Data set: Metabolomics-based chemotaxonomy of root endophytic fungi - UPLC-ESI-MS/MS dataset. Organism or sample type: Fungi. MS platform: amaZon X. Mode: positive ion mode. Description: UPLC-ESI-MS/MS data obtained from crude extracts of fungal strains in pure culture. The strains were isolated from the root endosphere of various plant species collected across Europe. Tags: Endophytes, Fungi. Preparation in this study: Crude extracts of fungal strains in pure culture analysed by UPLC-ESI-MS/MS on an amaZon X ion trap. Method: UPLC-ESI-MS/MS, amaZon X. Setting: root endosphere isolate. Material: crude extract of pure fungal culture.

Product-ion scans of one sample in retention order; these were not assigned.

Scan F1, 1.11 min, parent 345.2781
strong (>30%): 295.133 313.147 327.176
medium (5-30%): 109.086 147.061 187.084 189.169 191.126 201.141 203.114 211.072 235.106 237.105 239.093 251.205 253.116 267.151 271.130 277.184 285.171 296.188 309.144 314.192 325.215 328.168
weak (<5%): 155.062 161.046 163.052 177.092 183.084 185.082 204.137 205.044 225.105 263.125 311.164

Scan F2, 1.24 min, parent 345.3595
strong (>30%): 295.123 313.152 327.207
medium (5-30%): 149.054 159.098 161.060 185.078 187.149 189.151 191.152 201.100 203.105 225.102 235.077 237.143 253.102 267.151 271.135 277.139 285.159 296.123 309.235 314.185 328.183
weak (<5%): 109.134 123.166 154.989 163.136 175.155 205.088 233.150 239.132 251.202 263.143 269.097 299.204

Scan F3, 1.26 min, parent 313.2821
strong (>30%): 109.053 137.061 258.259 267.054 295.222 296.269
medium (5-30%): 111.106 113.080 121.136 122.966 123.130 125.053 135.127 151.176 157.084 177.147 187.124 201.135 211.241 214.178 222.086 239.101 252.973 257.264 268.007 269.199 270.022 275.865 283.959 284.214 289.900 291.834 293.306 294.198 297.868 310.982

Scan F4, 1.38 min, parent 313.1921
strong (>30%): 107.062 111.037 123.118 137.112 145.091 147.866 172.959 201.037 237.241 239.085 253.925 257.127 269.091 270.095 271.143 275.130 277.162 293.185 294.901 295.127 296.097 297.749 299.962
medium (5-30%): 157.084 191.076 203.084 219.123 221.099 225.209 248.934 258.192 265.116 281.927 294.020

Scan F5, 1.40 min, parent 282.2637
strong (>30%): 247.179 263.153 265.237
medium (5-30%): 107.145 108.986 111.078 121.019 123.030 125.144 135.022 140.066 149.060 151.064 153.013 157.090 163.150 179.034 180.056 181.182 183.064 193.146 198.147 205.047 207.064 210.940 221.125 225.042 241.129 245.168 248.207 249.083 249.976 262.080 264.091 265.820 266.269

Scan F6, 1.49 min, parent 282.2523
strong (>30%): 149.086 180.031 205.031 245.175 247.155 263.112 265.196
medium (5-30%): 121.134 123.057 125.107 135.093 150.066 156.106 163.207 166.152 167.035 170.141 174.114 177.084 181.033 182.069 185.132 191.075 193.022 198.173 202.055 220.058 221.132 231.027 248.098 249.052 260.928 262.118 264.208 266.040 266.333

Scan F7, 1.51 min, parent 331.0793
strong (>30%): 313.208
medium (5-30%): 295.151 311.139 314.159
weak (<5%): 109.149 135.053 144.897 145.122 161.044 165.008 177.175 185.122 187.040 189.057 191.115 201.080 203.041 212.990 214.053 219.041 221.106 231.178 234.046 236.008 237.101 250.983 253.156 255.147 267.142 270.952 277.161 283.085 290.054 293.145 296.154 312.014

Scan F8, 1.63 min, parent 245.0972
strong (>30%): 120.109 217.103
medium (5-30%): 102.021 119.108 122.147 123.021 128.991 135.076 147.000 159.047 161.053 168.959 172.147 181.022 182.978 189.184 197.022 199.981 211.897 214.985 226.033 227.076 228.150
weak (<5%): 109.083 120.992 153.115 187.031 227.862

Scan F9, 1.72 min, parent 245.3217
strong (>30%): 120.083 215.137 217.004
medium (5-30%): 111.084 116.144 133.030 147.038 149.120 161.088 165.083 172.866 180.209 180.991 183.108 189.146 197.082 198.797 201.928 208.985 209.959 211.920 214.834 217.990 221.803 223.081 225.178 225.939 226.150 227.080 227.915 229.928
weak (<5%): 130.085 140.991

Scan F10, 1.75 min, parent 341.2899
strong (>30%): 123.063 281.236 282.244 300.942 312.154 322.288
medium (5-30%): 109.107 110.126 111.074 149.059 167.116 177.080 201.084 215.002 227.116 242.979 247.231 255.147 263.128 266.218 280.107 280.956 284.015 294.914 295.772 297.807 299.303 307.337 309.116 319.168 322.043 322.941 323.164 324.876 326.005 326.193

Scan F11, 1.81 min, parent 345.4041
strong (>30%): 295.174 313.153 327.207
medium (5-30%): 109.148 187.181 189.147 191.132 201.162 203.126 205.111 225.080 235.102 237.124 253.141 267.264 277.182 285.189 296.181 314.124 328.172
weak (<5%): 119.082 121.142 123.066 135.099 145.137 147.085 154.995 157.047 159.069 163.085 173.122 239.124 278.184 299.237 309.138 325.206

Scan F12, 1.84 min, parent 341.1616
strong (>30%): 109.022 111.083 123.038 149.113 188.999 197.053 201.118 220.022 240.897 246.993 247.256 280.972 281.152 283.194 295.925 319.772 322.121 323.177 325.086 336.678
medium (5-30%): 153.183 159.147 232.866 254.245 279.243 279.791 285.092 312.088 322.372 325.898 328.053

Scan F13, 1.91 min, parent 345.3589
strong (>30%): 295.183 313.157 327.194
medium (5-30%): 149.108 155.115 161.085 185.040 187.130 189.145 191.151 201.182 203.110 205.099 221.102 225.128 235.112 237.076 239.105 253.097 267.165 277.160 285.199 296.204 309.160 314.203 325.165 328.213
weak (<5%): 145.062 159.140 163.046 192.169 197.044 211.091 278.131 287.068 289.091

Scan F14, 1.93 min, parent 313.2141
strong (>30%): 111.021 123.079 151.128 219.133 237.177 238.960 253.097 257.105 277.132 293.195 294.107 295.123
medium (5-30%): 126.111 133.116 137.067 149.175 150.160 157.018 159.044 160.971 165.195 183.116 183.803 184.057 188.208 189.240 191.068 197.103 201.088 239.201 267.048 268.096 269.866 279.079 289.773 296.286

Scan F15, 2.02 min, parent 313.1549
strong (>30%): 103.101 109.106 149.057 185.036 187.107 191.089 237.245 249.895 252.074 253.113 253.922 257.217 293.135 294.866 295.169 296.254
medium (5-30%): 111.070 135.033 145.181 151.062 163.131 189.126 209.022 215.131 217.147 229.094 249.203 267.128 271.012 275.165 277.134 294.293 296.741 297.000 300.085 307.772

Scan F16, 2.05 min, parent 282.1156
strong (>30%): 180.029 247.212 249.013 263.148 265.188
medium (5-30%): 107.064 114.072 121.065 123.016 135.079 137.081 139.126 149.076 151.142 153.052 163.081 171.116 177.092 181.003 183.232 191.139 195.959 202.053 205.160 208.204 212.186 219.990 222.048 244.193 245.163 246.072 248.204 250.051 262.177 264.301 266.183

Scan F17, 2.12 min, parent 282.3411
strong (>30%): 245.164 247.172 263.160 265.204
medium (5-30%): 109.094 111.135 124.957 134.117 135.135 137.147 139.145 149.052 153.095 156.045 157.093 163.079 165.138 167.070 177.105 179.188 180.009 182.987 184.144 191.166 205.053 207.102 211.098 219.227 221.072 221.945 231.058 249.021 263.741 264.037 264.238 266.180

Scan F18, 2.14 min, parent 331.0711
strong (>30%): 313.221
medium (5-30%): 189.101 237.157 295.194 311.138 314.192
weak (<5%): 135.150 137.057 151.105 165.051 187.144 191.111 199.072 201.183 213.083 227.053 239.048 241.147 249.067 253.124 261.173 265.129 265.868 268.197 268.945 269.182 271.151 275.094 277.252 283.169 289.870 293.204 296.079 300.133 312.093 329.036

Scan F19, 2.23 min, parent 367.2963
strong (>30%): 177.006 204.118 347.710 349.890
medium (5-30%): 125.085 177.847 182.022 184.115 227.090 233.053 266.147 286.812 291.274 312.015 322.027 322.254 329.179 329.850 331.207 335.866 343.741 344.688 345.242 347.207 348.283 348.978 349.235 350.661 351.026 351.370 351.804 363.026 364.117 365.210

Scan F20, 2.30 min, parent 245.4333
strong (>30%): 120.022 184.998 217.112
medium (5-30%): 121.045 135.092 147.129 147.928 161.104 163.021 166.928 172.050 174.998 186.209 186.990 188.803 189.075 197.165 197.803 200.955 201.897 211.924 217.991 223.240 225.084 226.187 226.803 227.166 233.972 235.897

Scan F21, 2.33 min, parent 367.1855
strong (>30%): 176.999
medium (5-30%): 162.991 177.887 180.017 191.084 217.209 239.897 240.928 248.991 250.022 251.790 287.088 293.022 298.209 307.961 310.938 311.128 312.016 314.162 320.866 321.840 322.091 322.371 323.928 328.966 329.971 330.274 330.837 336.180 343.866 347.182 354.052 364.149

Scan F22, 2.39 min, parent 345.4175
strong (>30%): 295.160 313.158 327.175
medium (5-30%): 123.070 145.090 149.099 177.165 185.147 187.133 189.136 191.148 195.051 201.183 203.140 235.119 237.102 253.107 257.059 267.150 277.158 285.218 296.135 309.190 314.140 328.177
weak (<5%): 109.128 121.125 155.034 175.083 202.046 205.040 225.054 236.134 271.216 289.122 308.069

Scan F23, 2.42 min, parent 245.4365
strong (>30%): 120.075 217.114
medium (5-30%): 124.991 132.116 133.158 141.053 145.053 146.959 154.147 159.076 163.132 167.148 171.990 172.928 175.205 181.022 188.115 199.928 203.850 209.897 218.928 228.019
weak (<5%): 103.109 123.042 201.928 211.959

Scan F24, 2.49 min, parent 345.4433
strong (>30%): 191.113 295.142 313.158 327.196
medium (5-30%): 133.164 159.083 187.077 189.164 201.131 203.108 213.194 235.116 237.055 251.162 253.148 267.124 271.084 277.197 285.126 296.166 309.146 314.134 328.180
weak (<5%): 121.068 137.055 149.084 185.136 190.231 205.106 211.086 221.116 225.069 231.102 235.999 239.151 278.208

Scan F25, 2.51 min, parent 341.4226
strong (>30%): 109.040 149.088 165.085 267.118 281.012 282.024 282.210 297.946 305.055 306.147 307.037 307.681 312.099 322.368 323.859 324.199
medium (5-30%): 156.897 184.834 187.153 189.022 207.053 215.085 227.022 248.188 255.053 257.037 296.022 299.300 313.178 314.072 318.678 323.133 325.076 325.370 329.128

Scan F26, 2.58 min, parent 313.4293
strong (>30%): 103.046 109.035 123.115 125.062 131.034 137.079 189.145 206.147 227.147 254.017 257.236 267.050 268.960 271.123 277.098 292.870 293.952 295.079 297.926 307.835 311.773
medium (5-30%): 124.145 149.076 153.152 205.166 211.022 221.241 235.147 253.242 255.062 255.959 267.888 278.209 291.991 296.875 297.059

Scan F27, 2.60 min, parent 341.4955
strong (>30%): 281.077 282.218 304.855 307.080 312.223 322.046
medium (5-30%): 109.052 123.084 183.008 194.928 231.241 236.053 243.059 250.932 254.995 277.989 279.069 281.338 283.170 285.136 299.147 304.007 311.772 313.047 313.939 314.140 318.053 319.346 319.676 320.116 322.837 323.090 324.951 325.190 325.695 332.854

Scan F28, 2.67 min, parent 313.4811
strong (>30%): 109.130 125.075 131.084 144.969 159.059 173.120 187.127 192.960 221.081 239.203 257.143 263.084 268.261 270.866 276.277 277.151 294.716 295.175 296.185 297.200
medium (5-30%): 122.966 139.052 146.928 148.886 177.055 231.272 232.897 247.190 252.877 271.182 271.929 282.268 285.117 291.678 305.678 306.980

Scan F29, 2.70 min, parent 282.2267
strong (>30%): 180.036 205.077 245.117 247.200 248.175 263.124 265.189
medium (5-30%): 111.071 135.140 138.934 142.084 149.117 151.062 152.984 163.119 165.140 167.039 171.207 177.189 179.074 180.789 181.076 191.092 197.081 207.043 211.134 221.044 221.215 222.861 235.973 241.110 246.141 249.019 251.108 264.159 266.226

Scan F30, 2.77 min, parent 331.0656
strong (>30%): 313.214
medium (5-30%): 187.119 239.053 295.141 311.149 314.178
weak (<5%): 109.097 133.038 134.040 137.036 145.040 146.940 164.988 181.084 185.206 189.155 191.095 199.108 201.112 219.100 222.887 237.219 253.111 255.106 257.081 269.063 271.052 273.105 277.084 285.267 288.901 293.179 294.107 296.236 301.047 312.240
